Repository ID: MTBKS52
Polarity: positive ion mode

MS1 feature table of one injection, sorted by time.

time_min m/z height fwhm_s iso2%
10.98 137.969 7.1e0 6 -
10.98 111.985 1.5e1 5 -
10.99 115.970 2.3e1 42 -
10.99 125.966 6.1e0 6 -
11.00 113.020 1.7e1 6 -
11.00 797.351 7.1e0 4 -
11.01 128.955 3.2e1 46 -
11.01 130.015 1.8e1 5 -
11.02 139.993 3.7e1 26 -
11.02 184.985 2.7e1 3 -
11.02 169.981 1.2e1 6 -
11.03 143.963 2.4e1 6 -
11.03 366.351 8.1e0 4 -
11.04 100.512 2.3e1 4 -
11.04 117.964 1.1e1 5 -
11.04 506.226 6.1e0 3 -
11.04 149.951 1.0e1 4 -
11.04 165.987 1.0e1 6 -
11.05 351.136 1.6e1 2 -
11.05 140.952 8.1e0 5 -
11.08 141.961 4.6e1 4 -
11.08 113.019 1.5e1 6 -
11.08 527.209 1.1e1 4 -
11.08 142.996 9.1e0 4 -
11.09 159.972 7.1e0 4 -
11.09 186.963 3.0e1 4 -
11.09 295.885 7.1e0 4 -
11.10 141.964 4.6e1 8 -
11.10 137.972 6.9e0 3 -
11.11 417.214 1.1e1 7 -
11.13 505.215 2.0e1 5 -
11.13 528.216 7.0e0 4 -
11.13 144.993 5.9e0 3 -
11.14 100.515 3.0e1 7 -
11.16 140.996 2.0e1 8 -
11.17 114.980 7.1e0 6 -
11.18 137.971 1.1e1 4 -
11.20 527.203 2.0e1 6 -
11.20 487.223 1.8e1 9 -
11.20 101.079 1.5e1 4 -
11.21 100.513 3.4e1 21 -
11.21 581.244 1.2e1 4 -
11.22 479.272 3.3e1 9 -
11.22 522.306 2.5e1 4 -
11.23 113.968 4.1e1 5 -
11.25 1018.437 6.1e0 5 -
11.26 701.335 1.3e1 4 -
11.26 130.008 1.1e1 6 -
11.26 100.016 1.0e1 10 -
11.26 831.300 6.1e0 6 -
11.27 775.362 2.0e1 6 -
11.27 141.000 1.4e1 5 -
11.27 366.351 1.0e1 4 -
11.27 112.974 9.1e0 4 -
11.28 580.255 2.5e1 6 -
11.28 130.015 1.5e1 4 -
11.29 115.973 2.0e1 6 -
11.29 569.203 6.7e0 4 -
11.30 635.156 2.0e1 3 -
11.30 101.077 1.2e1 6 -
11.30 143.042 6.0e0 3 -
11.31 111.525 3.0e1 12 -
11.31 156.996 9.1e0 8 -
11.32 158.003 2.8e1 8 -
11.32 497.293 1.8e1 5 -
11.32 165.986 1.1e1 6 -
11.32 100.018 1.0e1 4 -
11.33 143.963 2.8e1 5 -
11.33 130.975 1.8e1 5 -
11.34 141.966 4.2e1 2 -
11.34 337.258 2.1e1 11 -
11.34 112.525 1.7e1 8 -
11.35 117.962 9.5e0 10 -
11.35 634.168 9.1e0 4 -
11.36 537.274 3.7e1 8 -
11.36 635.166 2.4e1 5 -
11.36 100.018 1.0e1 4 -
11.37 470.223 1.4e1 3 -
11.37 126.966 7.1e0 4 -
11.37 366.349 1.6e1 5 -
11.37 336.249 1.3e1 6 -
11.37 482.290 1.3e1 10 -
11.39 115.969 3.1e1 9 -
11.40 117.968 1.4e1 4 -
11.41 223.981 1.5e1 3 -
11.41 775.381 9.1e0 5 -
11.41 577.160 9.1e0 7 -
11.42 505.231 2.0e1 3 -
11.42 563.141 8.1e0 4 -
11.42 141.966 4.0e1 3 -
11.42 130.018 1.7e1 5 -
11.42 113.021 1.3e1 5 -
11.43 139.991 4.1e1 25 -
11.43 154.996 1.5e1 3 -
11.43 110.524 7.1e0 12 -
11.44 527.203 3.9e1 5 -
11.44 171.985 6.1e0 5 -
11.45 186.962 2.9e1 3 -
11.45 460.256 1.4e1 5 -
11.45 100.020 1.0e1 4 -
11.45 137.967 8.1e0 6 -
11.46 158.006 3.4e1 10 -
11.46 559.155 1.8e1 4 -
11.46 560.154 1.5e1 4 -
11.46 528.213 1.4e1 8 -
11.46 501.254 1.0e1 4 -
11.47 184.989 2.6e1 14 -
11.47 125.978 8.1e0 5 -
11.47 573.174 7.1e0 4 -
11.47 114.021 6.1e0 4 -
11.48 111.522 2.6e1 5 -
11.48 182.982 2.0e1 4 -
11.48 101.078 1.7e1 9 -
11.48 534.172 9.1e0 5 -
11.48 113.018 1.4e1 7 -
11.48 112.525 1.3e1 4 -
11.48 313.896 9.1e0 10 -
11.48 983.455 7.1e0 4 -
11.48 178.990 6.1e0 8 -
11.49 506.229 1.0e1 3 -
11.50 159.972 1.3e1 5 -
11.50 156.986 1.1e1 4 -
11.51 619.220 1.6e1 3 -
11.51 241.872 1.3e1 4 -
11.52 527.211 3.5e1 10 -
11.52 542.281 2.4e1 4 -
11.52 529.220 1.7e1 4 -
11.52 561.142 1.5e1 5 -
11.52 169.978 7.1e0 7 -
11.53 635.156 2.3e1 5 -
11.53 130.968 2.0e1 4 -
11.53 559.127 1.9e1 8 -
11.53 532.321 4.9e1 7 -
11.53 287.617 1.8e1 6 -
11.53 288.625 1.6e1 5 -
11.53 553.243 1.0e1 6 -
11.53 522.681 6.1e0 5 -
11.54 633.152 2.0e1 4 -
11.54 603.194 8.0e0 4 -
11.54 163.990 7.1e0 6 -
11.55 417.218 6.1e0 4 -
11.56 141.967 4.1e1 4 -
11.56 632.163 1.2e1 5 -
11.56 563.173 1.0e1 3 -
11.56 287.123 9.1e0 5 -
11.56 102.015 7.1e0 3 -
11.57 354.264 4.9e1 5 -
11.58 144.988 8.8e0 3 -
11.59 539.254 2.6e1 6 -
11.59 262.218 1.6e1 3 -
11.59 532.315 4.7e1 7 -
11.59 337.257 3.9e1 6 -
11.59 261.213 3.6e1 7 -
11.59 635.167 2.5e1 10 -
11.59 596.269 1.6e1 5 -
11.59 130.013 1.3e1 8 -
11.60 412.191 1.5e1 5 -
11.60 286.110 1.4e1 4 -
11.61 569.199 1.9e1 3 -
11.61 111.989 1.6e1 6 -
11.61 243.204 1.3e1 5 -
11.62 532.315 4.7e1 7 -
11.62 261.218 4.6e1 11 -
11.62 111.525 2.8e1 11 -
11.62 619.231 2.1e1 5 -
11.62 313.893 9.1e0 4 -
11.63 141.962 3.9e1 3 -
11.63 542.283 3.3e1 4 -
11.63 452.211 2.6e1 4 -
11.63 572.211 1.2e1 3 -
11.63 154.992 1.2e1 4 -
11.63 634.146 7.1e0 7 -
11.64 115.967 2.3e1 8 -
11.64 366.351 1.5e1 6 -
11.64 102.131 6.1e0 6 -
11.64 137.969 1.0e1 12 -
11.64 195.991 7.1e0 5 -
11.65 182.970 3.2e1 9 -
11.65 159.962 7.1e0 7 -
11.68 568.193 1.7e1 4 -
11.69 337.262 3.8e1 7 -
11.69 140.993 1.9e1 4 -
11.70 101.014 6.7e0 3 -
11.70 142.997 1.4e1 4 -
11.70 101.076 1.0e1 3 -
11.71 117.967 1.4e1 5 -
11.72 113.020 2.2e1 14 -
11.72 154.988 1.7e1 5 -
11.72 163.991 7.1e0 5 -
11.75 141.965 4.2e1 7 -
11.75 337.265 3.1e1 5 -
11.75 112.521 2.1e1 6 -
11.75 158.005 2.0e1 7 -
11.75 223.982 1.5e1 6 -
11.75 597.259 1.5e1 6 -
11.75 112.964 8.1e0 5 -
11.76 114.018 8.1e0 8 -
11.77 523.254 2.3e1 8 -
11.77 619.247 1.2e1 4 -
11.77 338.270 1.0e1 5 -
11.77 1102.488 6.1e0 5 -
11.78 115.972 1.5e1 4 -
11.80 496.318 4.7e1 5 -
11.80 454.263 1.6e1 3 -
11.80 149.955 8.1e0 3 -
11.81 497.315 1.6e1 6 -
11.81 332.322 7.6e0 5 -
11.81 139.993 5.0e1 13 -
11.81 143.962 3.5e1 8 -
11.81 178.992 8.1e0 4 -
11.81 1102.943 7.1e0 4 -
11.82 128.954 2.9e1 2 -
11.82 471.232 2.0e1 5 -
11.82 140.998 1.9e1 5 -
11.82 507.228 1.5e1 6 -
11.82 111.985 1.4e1 6 -
11.82 490.238 1.1e1 4 -
11.83 130.972 2.1e1 20 -
11.84 113.970 4.4e1 28 -
11.85 100.018 9.6e0 7 -
11.86 130.011 1.5e1 15 -
11.87 520.308 8.2e0 4 -
11.87 102.030 5.6e0 3 -
11.88 113.020 1.6e1 5 -
11.89 144.984 6.1e0 3 -
11.90 156.991 1.2e1 5 -
11.91 489.235 4.8e1 14 -
11.91 100.015 1.5e1 6 -
11.91 313.896 1.4e1 5 -
11.92 110.025 3.2e1 5 -
11.92 126.971 7.1e0 3 -
11.92 261.217 6.1e0 4 -
11.92 115.968 2.8e1 10 -
11.92 471.225 1.8e1 6 -
11.94 139.990 4.8e1 5 -
11.95 223.982 1.6e1 4 -
11.95 125.971 9.1e0 4 -
11.95 102.021 8.1e0 6 -
11.96 143.959 3.0e1 9 -
11.96 529.226 1.8e1 7 -
11.97 496.317 4.8e1 4 -
11.97 335.245 4.4e1 10 -
11.97 128.957 2.1e1 16 -
11.97 145.958 1.3e1 8 -
11.97 561.151 8.8e0 2 -
11.98 141.000 2.3e1 3 -
12.00 158.004 2.6e1 9 -
12.00 124.965 6.1e0 4 -
12.01 156.997 7.5e0 3 -
12.02 115.970 2.7e1 6 -
12.02 159.966 1.1e1 4 -
12.02 111.986 1.1e1 4 -
12.03 184.984 3.3e1 5 -
12.03 178.993 7.1e0 6 -
12.05 335.250 2.2e1 2 -
12.05 100.018 1.6e1 12 -
12.05 117.963 1.3e1 7 -
12.05 410.321 7.1e0 4 -
12.05 114.021 7.1e0 6 -
12.05 417.230 6.1e0 4 -
12.06 433.213 1.1e1 7 -
12.06 156.994 7.4e0 7 -
12.07 619.260 1.2e1 4 -
12.07 113.016 1.0e1 4 -
12.07 110.527 6.1e0 5 -
12.08 142.967 8.0e0 5 -
12.08 146.986 6.1e0 4 -
12.08 143.965 3.4e1 13 -
12.09 139.991 4.4e1 3 -
12.09 223.987 2.2e1 6 -
12.09 165.989 2.2e1 3 -
12.09 101.513 9.7e0 5 -
12.10 455.273 3.4e1 7 -
12.11 158.005 2.7e1 6 -
12.11 112.522 2.0e1 13 -
12.12 101.016 7.1e0 10 -
12.13 117.969 1.0e1 3 -
12.13 597.274 2.2e1 5 -
12.14 357.262 1.3e1 4 -
12.14 138.986 7.0e0 3 -
12.15 139.995 4.8e1 3 -
12.15 337.259 1.6e1 3 -
12.15 336.269 9.1e0 4 -
12.15 159.977 7.1e0 5 -
12.16 110.023 3.5e1 60 -
12.16 335.256 2.0e1 3 -
12.16 183.970 9.1e0 5 -
12.17 145.961 1.1e1 5 -
12.18 171.984 6.1e0 4 -
12.20 184.985 3.6e1 10 -
12.20 313.899 1.4e1 5 -
12.20 101.516 8.4e0 5 -
12.21 128.957 1.9e1 22 -
12.21 524.330 7.1e0 3 -
12.21 144.993 6.9e0 4 -
12.23 115.968 2.4e1 5 -
12.23 130.970 1.5e1 7 -
12.23 417.230 9.1e0 5 -
12.24 130.975 1.3e1 5 -
12.24 130.015 9.6e0 4 -
12.24 163.997 7.1e0 4 -
12.25 223.984 1.9e1 5 -
12.25 111.987 1.2e1 8 -
12.25 110.527 6.3e0 9 -
12.26 141.964 4.8e1 8 -
12.27 143.964 3.0e1 5 -
12.27 101.077 1.2e1 5 -
12.28 115.971 3.0e1 5 -
12.28 140.993 3.0e1 4 -
12.31 158.004 2.2e1 7 -
12.31 112.968 1.1e1 4 -
12.32 145.957 2.0e1 4 -
12.32 165.981 1.3e1 5 -
12.34 102.018 6.1e0 3 -
12.35 337.256 1.1e1 6 -
12.35 101.016 7.1e0 2 -
12.35 101.514 9.1e0 6 -
12.35 114.024 7.1e0 4 -
12.35 256.900 6.1e0 7 -
12.37 141.001 2.6e1 7 -
12.37 284.897 1.0e1 4 -
12.38 113.970 4.1e1 39 -
12.38 130.011 1.3e1 11 -
12.38 146.986 7.1e0 6 -
12.41 130.966 1.3e1 3 -
12.41 126.964 8.1e0 3 -
12.41 340.344 8.1e0 5 -
12.41 102.515 6.1e0 3 -
12.41 109.529 6.1e0 3 -
12.42 142.992 1.2e1 4 -
12.43 174.957 8.0e0 2 -
12.44 433.202 1.2e1 4 -
12.45 158.005 2.0e1 22 -
12.45 125.969 1.2e1 6 -
12.45 539.315 7.1e0 4 -
12.46 115.970 3.2e1 27 -
12.46 241.879 2.2e1 5 -
12.46 433.211 1.2e1 4 -
12.46 151.976 7.1e0 5 -
12.46 141.962 3.4e1 5 -
12.46 113.016 1.9e1 4 -
12.46 295.880 7.1e0 3 -
12.46 102.042 6.0e0 4 -
12.47 167.991 6.1e0 4 -
12.48 113.022 2.4e1 3 -
12.49 184.988 4.7e1 8 -
12.49 112.524 1.9e1 4 -
12.50 101.079 1.6e1 5 -
12.50 149.026 1.2e1 4 -
12.51 112.982 8.6e0 2 -
12.51 244.889 6.1e0 4 -
12.52 165.991 1.6e1 6 -
12.52 184.983 4.3e1 10 -
12.52 137.968 1.2e1 7 -
12.52 101.512 1.1e1 2 -
12.53 158.962 4.4e1 8 -
12.53 137.971 1.6e1 10 -
12.55 130.970 1.0e1 3 -
12.55 279.152 7.1e0 4 -
12.56 223.990 2.6e1 6 -
12.56 165.988 2.0e1 8 -
12.57 111.987 1.2e1 5 -
12.57 102.510 6.1e0 4 -
12.57 111.525 4.1e1 49 -
12.58 140.961 1.2e1 7 -
12.58 138.980 9.6e0 6 -
12.59 523.326 4.6e1 3 -
12.59 186.973 3.5e1 5 -
12.59 130.967 1.2e1 3 -
12.59 101.514 8.1e0 9 -
12.60 141.989 2.3e1 7 -
12.60 114.021 1.0e1 8 -
12.60 195.988 1.0e1 4 -
12.61 141.002 2.2e1 7 -
12.62 101.510 1.2e1 4 -
12.63 113.020 2.1e1 11 -
12.63 335.243 1.1e1 7 -
12.65 141.962 4.4e1 4 -
12.65 159.973 7.4e0 4 -
12.66 243.881 2.7e1 5 -
12.66 101.074 1.4e1 14 -
12.67 101.972 6.1e0 4 -
12.68 128.954 1.9e1 8 -
12.68 110.023 3.5e1 32 -
12.68 117.967 1.5e1 6 -
12.69 165.988 1.9e1 5 -
12.70 102.011 5.8e0 7 -
12.72 137.967 1.3e1 4 -
12.72 185.988 6.1e0 5 -
12.73 112.523 2.8e1 9 -
12.73 110.521 6.1e0 3 -
12.74 112.520 2.5e1 25 -
12.74 130.968 1.9e1 3 -
12.74 341.349 1.0e1 3 -
12.75 113.967 3.3e1 7 -
12.76 335.249 1.5e1 5 -
12.76 137.969 1.3e1 7 -
12.76 114.017 8.0e0 5 -
12.77 100.017 1.8e1 6 -
12.77 145.958 1.4e1 3 -
